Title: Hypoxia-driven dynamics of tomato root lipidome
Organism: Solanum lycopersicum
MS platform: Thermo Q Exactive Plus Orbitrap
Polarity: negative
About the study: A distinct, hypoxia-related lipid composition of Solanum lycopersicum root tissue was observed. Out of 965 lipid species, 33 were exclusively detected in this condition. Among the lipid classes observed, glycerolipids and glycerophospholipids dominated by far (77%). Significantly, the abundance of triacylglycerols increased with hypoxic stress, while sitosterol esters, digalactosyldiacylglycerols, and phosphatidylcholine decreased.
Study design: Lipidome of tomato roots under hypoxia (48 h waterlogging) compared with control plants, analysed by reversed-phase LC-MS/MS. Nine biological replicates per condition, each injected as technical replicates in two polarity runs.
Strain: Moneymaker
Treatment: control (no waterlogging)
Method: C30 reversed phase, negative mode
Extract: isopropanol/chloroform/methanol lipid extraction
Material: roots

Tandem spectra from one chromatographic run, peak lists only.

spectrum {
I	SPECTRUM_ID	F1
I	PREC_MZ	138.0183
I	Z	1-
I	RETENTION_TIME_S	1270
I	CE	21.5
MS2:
138.0182 [100.0]
108.0199 [8.4]
94.0288 [3.5]
}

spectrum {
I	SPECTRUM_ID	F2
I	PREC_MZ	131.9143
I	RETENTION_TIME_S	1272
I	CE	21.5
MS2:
115.9193 [100.0]
99.9242 [11.6]
100.9321 [4.8]
}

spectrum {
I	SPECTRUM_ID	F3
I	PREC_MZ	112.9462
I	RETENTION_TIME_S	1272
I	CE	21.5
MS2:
68.9942 [100.0]
}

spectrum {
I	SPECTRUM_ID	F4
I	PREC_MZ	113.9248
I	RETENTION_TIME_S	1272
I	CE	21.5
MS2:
68.9942 [100.0]
113.9248 [97.9]
69.9975 [83.3]
97.9296 [10.9]
70.9222 [7.5]
}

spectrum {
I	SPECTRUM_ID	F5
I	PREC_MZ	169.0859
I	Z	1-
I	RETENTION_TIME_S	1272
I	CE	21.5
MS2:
125.0957 [100.0]
69.9665 [46.3]
169.0860 [29.1]
71.0486 [5.7]
123.0802 [5.2]
125.0593 [5.0]
55.9954 [3.6]
}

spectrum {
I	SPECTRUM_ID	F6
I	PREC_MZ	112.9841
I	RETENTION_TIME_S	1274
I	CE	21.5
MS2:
68.9942 [100.0]
112.9841 [9.7]
}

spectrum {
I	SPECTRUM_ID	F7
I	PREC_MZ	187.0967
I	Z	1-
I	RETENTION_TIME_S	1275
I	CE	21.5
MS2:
187.0968 [100.0]
125.0957 [48.3]
159.8927 [38.5]
158.8922 [24.3]
71.0178 [21.2]
142.8969 [18.9]
143.8978 [16.4]
100.8519 [3.3]
57.9937 [3.1]
}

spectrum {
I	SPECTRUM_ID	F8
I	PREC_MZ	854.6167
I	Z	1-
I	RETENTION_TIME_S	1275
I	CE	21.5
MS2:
158.9743 [100.0]
115.9194 [37.1]
100.9322 [17.5]
71.0675 [14.1]
759.6313 [3.6]
298.3490 [3.4]
555.0101 [3.3]
796.2526 [3.0]
}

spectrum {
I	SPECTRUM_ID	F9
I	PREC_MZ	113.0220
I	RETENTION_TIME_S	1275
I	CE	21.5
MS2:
68.9942 [100.0]
}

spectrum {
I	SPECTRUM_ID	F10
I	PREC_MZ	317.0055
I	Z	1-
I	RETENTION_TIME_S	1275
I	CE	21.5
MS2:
158.9736 [100.0]
219.1136 [52.0]
219.0934 [46.0]
234.9798 [33.9]
154.9253 [33.6]
176.0934 [33.0]
58.9913 [29.1]
}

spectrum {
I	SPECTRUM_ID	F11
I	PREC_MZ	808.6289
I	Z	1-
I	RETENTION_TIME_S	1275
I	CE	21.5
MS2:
112.9841 [100.0]
68.9942 [11.1]
}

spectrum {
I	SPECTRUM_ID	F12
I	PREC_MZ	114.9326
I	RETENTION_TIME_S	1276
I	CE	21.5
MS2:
114.9326 [100.0]
99.9242 [61.6]
68.9942 [26.2]
97.9298 [8.4]
69.8986 [2.5]
}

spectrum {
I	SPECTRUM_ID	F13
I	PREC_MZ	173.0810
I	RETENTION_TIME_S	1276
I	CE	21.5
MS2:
173.0807 [100.0]
111.0801 [47.8]
116.9270 [14.7]
129.8777 [12.6]
99.9243 [11.9]
68.9719 [6.7]
115.9191 [6.5]
59.0123 [5.9]
150.9085 [5.2]
55.9132 [4.9]
}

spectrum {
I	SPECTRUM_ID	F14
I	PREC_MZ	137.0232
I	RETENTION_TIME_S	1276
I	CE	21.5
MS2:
137.0230 [100.0]
93.0331 [94.4]
93.0440 [40.3]
}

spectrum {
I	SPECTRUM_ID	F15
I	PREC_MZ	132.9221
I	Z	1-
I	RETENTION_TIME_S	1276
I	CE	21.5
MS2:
115.9193 [100.0]
132.9221 [21.6]
100.9319 [5.3]
116.9195 [4.1]
}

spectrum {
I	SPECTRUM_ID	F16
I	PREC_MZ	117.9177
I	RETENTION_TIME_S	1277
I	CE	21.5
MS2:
99.9243 [100.0]
117.9176 [32.5]
100.9243 [15.5]
}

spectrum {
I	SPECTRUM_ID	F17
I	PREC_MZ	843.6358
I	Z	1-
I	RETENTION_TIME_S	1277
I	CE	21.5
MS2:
70.9259 [100.0]
70.9216 [51.1]
794.8860 [27.2]
142.8971 [27.2]
95.0234 [23.9]
109.0546 [23.3]
}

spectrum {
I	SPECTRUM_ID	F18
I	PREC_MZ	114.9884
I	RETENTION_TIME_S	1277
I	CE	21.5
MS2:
99.9242 [100.0]
68.9942 [39.1]
97.9298 [14.7]
53.0204 [3.4]
}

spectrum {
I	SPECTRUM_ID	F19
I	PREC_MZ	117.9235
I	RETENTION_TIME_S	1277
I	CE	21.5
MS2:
117.9272 [100.0]
99.9242 [62.0]
100.9243 [8.8]
}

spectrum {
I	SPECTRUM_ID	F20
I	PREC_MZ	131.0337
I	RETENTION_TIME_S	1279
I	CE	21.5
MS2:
113.9247 [100.0]
87.0434 [41.4]
99.9242 [40.0]
131.0340 [28.3]
85.0642 [22.4]
}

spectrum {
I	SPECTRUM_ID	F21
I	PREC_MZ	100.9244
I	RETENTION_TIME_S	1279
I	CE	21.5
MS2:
100.9245 [100.0]
71.0797 [8.9]
71.0840 [7.0]
87.9225 [2.6]
}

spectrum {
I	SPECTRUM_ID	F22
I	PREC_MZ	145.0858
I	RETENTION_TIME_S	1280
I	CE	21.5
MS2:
115.9193 [100.0]
100.9321 [41.3]
116.9193 [10.1]
83.0486 [6.2]
101.0593 [5.2]
116.9271 [5.0]
145.0854 [3.6]
99.0799 [3.4]
101.9322 [3.4]
99.9242 [3.2]
}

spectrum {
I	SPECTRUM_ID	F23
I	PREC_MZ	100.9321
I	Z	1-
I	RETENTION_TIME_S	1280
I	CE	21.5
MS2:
100.9321 [100.0]
72.0892 [1.2]
}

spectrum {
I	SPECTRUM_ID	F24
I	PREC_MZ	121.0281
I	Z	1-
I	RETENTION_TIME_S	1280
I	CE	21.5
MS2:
121.0281 [100.0]
70.6591 [15.8]
70.6548 [8.5]
94.0284 [4.9]
75.5103 [3.1]
51.4664 [3.1]
64.0643 [2.9]
65.8231 [2.8]
52.6697 [2.6]
54.4603 [2.6]
}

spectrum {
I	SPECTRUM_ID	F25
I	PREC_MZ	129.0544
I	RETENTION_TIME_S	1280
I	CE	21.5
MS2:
71.2288 [100.0]
85.0279 [60.9]
71.2325 [42.6]
71.2215 [25.5]
111.2600 [24.1]
89.2639 [23.4]
79.8314 [21.7]
60.7856 [21.6]
70.5886 [19.3]
}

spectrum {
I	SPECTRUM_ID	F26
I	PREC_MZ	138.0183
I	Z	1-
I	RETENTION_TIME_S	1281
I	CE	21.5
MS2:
138.0184 [100.0]
108.0201 [13.4]
70.0006 [4.1]
74.9165 [4.0]
}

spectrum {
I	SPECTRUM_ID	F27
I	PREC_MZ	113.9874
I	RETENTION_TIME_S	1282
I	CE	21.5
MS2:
68.9942 [100.0]
69.9975 [87.6]
69.0642 [40.1]
69.0599 [26.6]
113.9877 [13.4]
97.9296 [5.5]
59.0485 [3.8]
}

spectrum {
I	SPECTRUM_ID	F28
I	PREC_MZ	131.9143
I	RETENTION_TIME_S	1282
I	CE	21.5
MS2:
115.9193 [100.0]
99.9242 [7.9]
100.9320 [6.4]
}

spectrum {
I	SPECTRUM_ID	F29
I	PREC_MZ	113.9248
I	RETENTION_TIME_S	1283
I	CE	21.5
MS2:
68.9942 [100.0]
69.9975 [89.6]
113.9247 [59.5]
70.9626 [8.8]
70.9584 [5.0]
97.9300 [4.7]
}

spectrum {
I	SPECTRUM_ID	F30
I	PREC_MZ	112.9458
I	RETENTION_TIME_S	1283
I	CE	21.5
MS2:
68.9942 [100.0]
}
